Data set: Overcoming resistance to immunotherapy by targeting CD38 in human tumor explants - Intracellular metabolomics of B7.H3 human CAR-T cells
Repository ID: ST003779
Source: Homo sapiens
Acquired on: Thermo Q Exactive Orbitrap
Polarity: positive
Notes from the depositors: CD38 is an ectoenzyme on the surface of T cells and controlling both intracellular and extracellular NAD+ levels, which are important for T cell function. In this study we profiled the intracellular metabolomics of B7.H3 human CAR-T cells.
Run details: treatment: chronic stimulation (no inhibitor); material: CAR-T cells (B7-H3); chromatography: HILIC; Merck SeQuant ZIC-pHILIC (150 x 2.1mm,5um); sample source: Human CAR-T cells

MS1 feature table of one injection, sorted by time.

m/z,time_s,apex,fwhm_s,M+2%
167.045,530,6.0e5,5,-
80.948,530,5.6e5,18,-
129.102,530,3.0e5,25,-
187.069,531,2.3e6,6,-
388.080,531,2.1e6,7,-
164.091,531,1.8e6,11,-
227.066,531,1.6e6,20,-
258.145,531,1.1e6,11,-
387.084,531,1.1e6,7,-
185.056,531,9.0e5,9,-
412.118,531,8.8e5,6,-
458.124,531,7.6e5,9,-
343.077,531,7.1e5,5,-
124.073,531,6.3e5,9,-
197.056,531,4.9e5,9,-
113.035,531,4.7e5,7,-
519.040,531,3.8e5,5,-
422.051,533,2.3e6,6,-
550.134,533,2.1e6,6,-
445.163,533,1.9e6,7,-
344.074,533,1.8e6,7,-
98.984,533,1.8e6,10,-
304.587,533,1.5e6,6,-
447.051,533,1.2e6,5,-
240.100,533,1.2e6,10,-
549.138,533,1.2e6,5,-
266.096,533,9.9e5,3,-
71.073,533,8.1e5,13,-
117.076,533,6.9e5,11,-
318.078,533,6.8e5,17,-
166.027,533,5.8e5,10,-
91.736,533,3.9e5,9,-
71.072,533,3.4e5,16,-
109.076,534,2.1e6,15,-
523.200,534,1.7e6,5,-
414.065,534,1.5e6,7,-
384.066,534,1.3e6,7,-
185.102,534,9.7e5,6,-
114.066,534,9.5e5,14,-
469.199,534,6.9e5,6,-
112.112,534,4.3e5,220,-
294.109,535,6.0e5,10,-
86.096,535,4.7e5,15,-
98.983,535,4.0e5,15,-
269.095,536,1.3e6,9,-
536.118,536,9.0e5,7,-
175.073,536,6.7e5,9,-
126.103,536,5.5e5,9,-
166.063,536,4.2e5,11,-
258.136,537,1.7e6,10,-
431.148,537,1.0e6,9,-
133.074,537,9.8e5,10,-
135.096,537,7.6e5,13,-
221.019,537,6.8e5,8,-
440.130,537,6.4e5,5,-
278.141,537,3.7e5,8,-
114.055,538,9.7e5,16,-
468.122,538,6.3e5,8,-
104.119,538,5.8e5,14,-
358.115,538,4.8e5,8,-
130.069,538,3.9e5,9,-
186.160,538,3.9e5,16,-
86.060,539,1.7e6,16,-
104.079,539,8.3e5,11,-
296.098,541,1.9e6,15,-
293.011,541,9.0e5,10,-
288.055,541,7.2e5,17,-
211.019,542,2.0e6,14,-
309.129,542,1.5e6,9,-
345.057,542,1.4e6,15,-
430.110,542,1.2e6,10,-
303.082,542,7.9e5,13,-
399.049,542,4.9e5,7,-
385.053,542,4.4e5,6,-
144.982,542,3.4e5,6,-
363.071,542,3.1e5,7,-
240.143,542,3.1e5,15,-
212.103,543,1.9e6,14,20
237.108,543,1.4e6,30,-
404.130,543,6.0e5,23,-
217.082,543,5.5e5,17,-
256.104,543,4.5e5,17,-
104.113,543,3.3e5,17,-
248.077,543,3.1e5,14,-
186.088,543,2.4e5,13,-
291.118,543,2.3e5,9,-
297.070,543,2.3e5,5,-
247.092,544,1.5e6,12,-
217.130,544,7.5e5,12,-
182.085,544,7.0e5,16,-
141.066,544,6.2e5,33,-
259.092,544,4.6e5,15,-
244.082,544,4.5e5,10,-
316.114,544,3.7e5,16,-
243.184,544,3.4e5,8,-
212.085,544,2.5e5,22,-
189.087,544,2.4e5,20,-
229.130,545,1.2e6,12,-
194.103,545,1.1e6,12,-
119.045,545,1.0e6,9,-
226.993,545,4.2e5,13,-
367.039,545,3.9e5,12,-
314.993,545,3.4e5,8,-
214.071,545,2.9e5,17,-
242.114,545,2.7e5,12,-
226.082,545,2.3e5,8,-
188.103,546,8.0e5,15,-
297.057,546,3.4e5,12,-
302.071,546,2.9e5,8,-
170.093,546,2.4e5,24,-
155.045,547,1.5e6,9,-
258.061,547,1.3e6,8,-
173.056,547,1.0e6,21,-
307.026,547,6.0e5,9,-
174.040,547,3.1e5,40,-
200.056,547,3.0e5,14,-
218.113,547,2.9e5,10,-
192.087,547,2.6e5,9,-
146.081,547,2.4e5,53,-
196.108,547,2.3e5,28,-
86.096,549,2.2e6,17,-
190.108,549,1.4e6,53,-
201.135,549,1.3e6,10,-
122.071,549,8.9e5,27,-
211.119,549,7.4e5,28,-
385.136,549,7.0e5,13,-
179.082,549,6.4e5,46,-
109.101,549,4.7e5,50,-
165.095,549,4.1e5,13,-
216.098,549,4.0e5,28,-
280.102,549,3.7e5,14,-
165.082,549,3.6e5,6,-
115.076,549,3.5e5,10,-
203.053,549,2.9e5,6,-
198.113,549,2.6e5,47,-
276.119,549,2.5e5,8,-
323.095,550,2.0e6,10,-
435.159,550,6.6e5,8,-
224.082,550,4.8e5,13,-
345.077,550,4.8e5,13,-
331.161,550,3.4e5,17,-
233.113,550,2.9e5,12,-
559.158,550,2.7e5,8,-
223.072,550,2.5e5,14,-
262.092,550,2.4e5,8,-
273.072,550,2.4e5,13,-
101.071,551,1.0e6,5,-
220.075,551,5.0e5,10,-
248.035,551,4.5e5,10,-
111.055,551,4.5e5,62,-
370.052,551,4.2e5,10,-
181.097,551,2.7e5,25,-
229.118,552,9.9e5,12,-
144.048,552,3.7e5,21,-
130.042,552,3.5e5,14,-
140.082,553,1.0e6,29,-
147.069,553,9.4e5,15,-
147.084,553,6.9e5,14,-
426.048,553,4.4e5,12,-
128.082,553,2.4e5,12,-
191.041,554,6.0e5,9,-
74.060,554,4.2e5,15,-
147.057,554,2.8e5,12,-
151.048,556,5.0e5,10,-
225.054,556,3.9e5,10,-
152.032,556,2.4e5,10,-
251.112,557,6.5e5,17,-
686.098,557,5.1e5,9,-
185.033,557,3.9e5,7,-
148.074,558,1.7e6,14,-
136.062,558,1.0e6,19,-
168.113,558,6.4e5,23,-
250.105,558,5.1e5,12,-
428.037,558,2.3e5,10,-
332.562,559,2.0e6,13,-
209.077,559,1.2e6,10,-
232.082,559,9.9e5,14,-
153.066,559,7.5e5,20,-
542.069,559,5.0e5,13,-
249.121,559,3.6e5,14,-
73.790,559,3.0e5,13,-
202.119,559,2.8e5,49,-
768.090,559,2.3e5,10,-
147.072,560,1.7e6,13,-
169.986,560,1.4e6,18,-
130.046,560,1.2e6,5,-
131.047,560,7.1e5,14,-
315.154,560,5.3e5,14,-
112.039,560,3.1e5,13,-
266.161,560,2.7e5,31,-
316.983,560,2.6e5,10,-
353.082,561,8.5e5,17,-
198.088,561,4.3e5,21,-
130.090,561,3.5e5,8,-
173.092,561,2.8e5,17,-
90.091,561,2.7e5,39,-
291.082,562,3.9e5,32,-
130.034,562,2.4e5,12,-
251.037,564,1.3e6,9,-
398.033,564,1.1e6,10,-
523.049,564,9.2e5,10,-
136.087,564,9.1e5,27,-
156.113,564,5.7e5,20,-
254.114,564,5.4e5,54,-
157.061,564,5.2e5,23,-
127.022,564,4.1e5,9,-
420.016,564,3.9e5,12,-
243.098,564,3.5e5,9,-
127.019,564,2.5e5,12,-
775.074,564,2.3e5,7,-
148.004,565,2.3e6,13,-
167.049,565,1.7e6,12,-
773.077,565,5.6e5,8,-
143.049,565,5.5e5,10,-
501.067,565,2.8e5,7,-
183.077,565,2.6e5,49,-
118.079,566,1.8e6,25,-
108.012,566,3.9e5,12,-
200.103,566,3.0e5,25,-
273.019,566,3.0e5,12,-
470.026,566,2.3e5,10,-
87.055,567,1.4e6,9,-
116.034,567,1.2e6,9,-
298.040,567,1.1e6,10,-
361.058,567,4.2e5,7,-
457.158,567,3.9e5,12,-
548.127,567,3.5e5,9,-
279.159,567,3.4e5,52,-
383.039,567,2.8e5,8,-
212.087,567,2.5e5,6,-
281.062,567,2.4e5,13,-
268.103,568,1.0e6,10,-
473.120,568,6.2e5,10,-
146.981,568,4.9e5,38,-
115.076,568,4.5e5,29,-
202.083,568,4.4e5,10,-
177.040,568,3.6e5,10,-
302.995,568,3.2e5,12,-
187.072,568,2.6e5,22,-
88.039,568,2.5e5,9,-
361.183,568,2.5e5,12,-
278.087,568,2.3e5,28,-
445.093,569,1.3e6,10,-
346.125,569,6.5e5,14,-
263.003,569,5.4e5,9,-
176.103,569,4.7e5,13,-
442.090,569,3.8e5,10,-
461.068,569,3.6e5,8,-
199.072,569,3.2e5,12,-
187.144,569,3.0e5,46,-
168.069,569,2.6e5,102,-
360.140,569,2.5e5,20,-
185.960,569,2.4e5,16,-
100.087,571,2.0e6,20,-
221.003,571,6.6e5,13,-
386.120,571,3.2e5,20,-
227.066,571,3.1e5,13,-
293.098,572,6.5e5,20,-
190.071,572,3.2e5,13,-
285.069,573,1.3e6,13,-
219.996,573,3.2e5,12,-
177.087,573,2.9e5,31,-
320.109,573,2.3e5,24,-
245.077,574,1.5e6,17,-
237.108,574,5.1e5,16,-
101.060,574,3.1e5,10,-
128.071,575,5.4e5,13,-
272.088,575,2.8e5,23,-
100.076,575,2.7e5,25,-
227.114,576,1.9e6,14,-
246.109,576,1.7e6,16,-
303.082,576,1.7e6,12,-
339.104,576,1.5e6,17,-
213.087,576,8.9e5,30,-
267.098,576,3.2e5,13,-
155.046,576,2.3e5,15,-
213.048,578,8.8e5,14,-
325.064,578,6.4e5,10,-
128.954,578,4.1e5,16,-
342.103,578,3.6e5,19,-
815.512,578,2.4e5,7,-
295.114,579,9.8e5,25,-
203.114,579,7.7e5,12,-
144.066,579,5.7e5,15,-
361.086,579,3.8e5,15,-
229.082,579,3.8e5,19,-
294.130,579,3.0e5,12,-
229.022,579,3.0e5,14,-
180.087,580,9.6e5,23,-
188.056,580,7.5e5,12,-
200.056,580,5.2e5,15,-
119.090,580,4.3e5,47,-
747.553,580,2.7e5,14,-
131.118,580,2.5e5,24,-
236.124,580,2.5e5,15,-
261.121,580,2.4e5,24,-
333.077,581,1.0e6,13,-
199.144,581,8.7e5,10,-
303.102,581,6.5e5,15,-
465.170,581,5.5e5,10,-
425.045,581,3.5e5,17,-
269.077,581,3.4e5,13,-
276.119,581,2.4e5,14,-
404.130,581,2.3e5,23,-
139.050,582,9.8e5,13,-
384.115,582,9.2e5,10,-
150.076,582,7.7e5,9,-
118.065,582,6.0e5,30,-
364.124,582,5.4e5,31,-
298.097,582,4.3e5,12,-
179.049,582,3.9e5,15,-
233.059,582,3.1e5,9,-
203.067,582,2.7e5,9,-
76.039,583,1.6e6,10,-
102.055,583,8.8e5,5,-
217.082,583,5.4e5,17,-
118.061,583,4.4e5,10,-
352.055,583,2.7e5,12,-
175.072,583,2.6e5,7,-
305.098,583,2.4e5,25,-
315.154,584,1.2e6,10,-
274.123,584,1.1e6,10,-
212.103,584,8.0e5,47,-
79.043,584,5.9e5,10,-
252.108,584,4.6e5,10,-
88.039,584,3.0e5,15,-
815.602,584,2.7e5,14,-
234.077,586,2.2e6,83,-
242.077,586,1.2e6,9,-
227.103,586,9.4e5,24,-
148.054,586,7.6e5,5,-
346.047,586,5.7e5,14,-
320.037,586,5.4e5,10,-
254.125,586,5.3e5,24,-
403.146,586,4.9e5,10,-
331.077,586,4.8e5,12,-
260.027,586,4.6e5,10,-
343.190,586,3.9e5,36,-
247.140,586,3.7e5,13,-
204.098,586,3.1e5,15,-
212.085,586,3.1e5,23,-
250.119,586,2.7e5,10,-
92.047,586,2.5e5,7,-
195.003,586,2.4e5,9,-
342.019,586,2.3e5,9,-
238.045,587,2.2e6,10,-
198.053,587,9.9e5,13,-
322.077,587,3.9e5,22,-
427.151,587,2.9e5,7,-
229.130,587,2.7e5,22,-
254.019,587,2.3e5,8,-
184.060,588,9.6e5,20,-
242.060,588,2.3e5,7,-
184.085,589,2.3e6,13,-
148.069,589,7.4e5,10,-
226.038,589,4.4e5,14,-
184.009,590,1.2e6,8,-
284.033,590,8.4e5,15,-
399.130,590,8.1e5,8,-
184.057,590,7.9e5,8,-
107.066,590,6.9e5,10,-
815.421,590,5.3e5,14,-
421.111,590,4.4e5,8,-
317.083,590,4.0e5,7,-
135.060,590,2.8e5,9,-
177.090,590,2.8e5,13,-
170.042,590,2.4e5,10,-
171.077,591,2.2e6,14,-
222.029,591,1.7e6,10,-
395.161,591,1.4e6,12,-
192.025,591,1.3e6,13,-
156.042,591,1.2e6,9,-
244.129,591,6.3e5,22,-
375.091,591,4.6e5,10,-
412.113,591,3.0e5,8,-
85.029,591,2.9e5,13,-
178.123,591,2.7e5,104,-
257.077,593,1.7e6,21,-
263.050,593,1.3e6,12,-
329.062,593,9.8e5,22,-
149.058,593,9.6e5,10,-
153.071,593,8.4e5,13,-
427.106,593,7.4e5,9,-
264.055,593,6.5e5,13,-
366.025,593,4.9e5,10,-
353.108,593,4.8e5,10,-
131.034,593,4.7e5,13,-
747.886,593,4.6e5,10,-
897.261,593,3.9e5,9,-
815.692,593,3.5e5,10,-
418.005,593,2.7e5,14,-
264.047,594,1.6e6,12,-
89.055,594,6.8e5,10,-
166.026,594,6.2e5,9,-
339.108,594,5.9e5,7,-
155.107,594,4.1e5,457,-
389.121,594,3.8e5,8,-
202.978,594,3.0e5,12,-
142.098,595,8.0e5,22,-
184.089,595,7.0e5,14,-
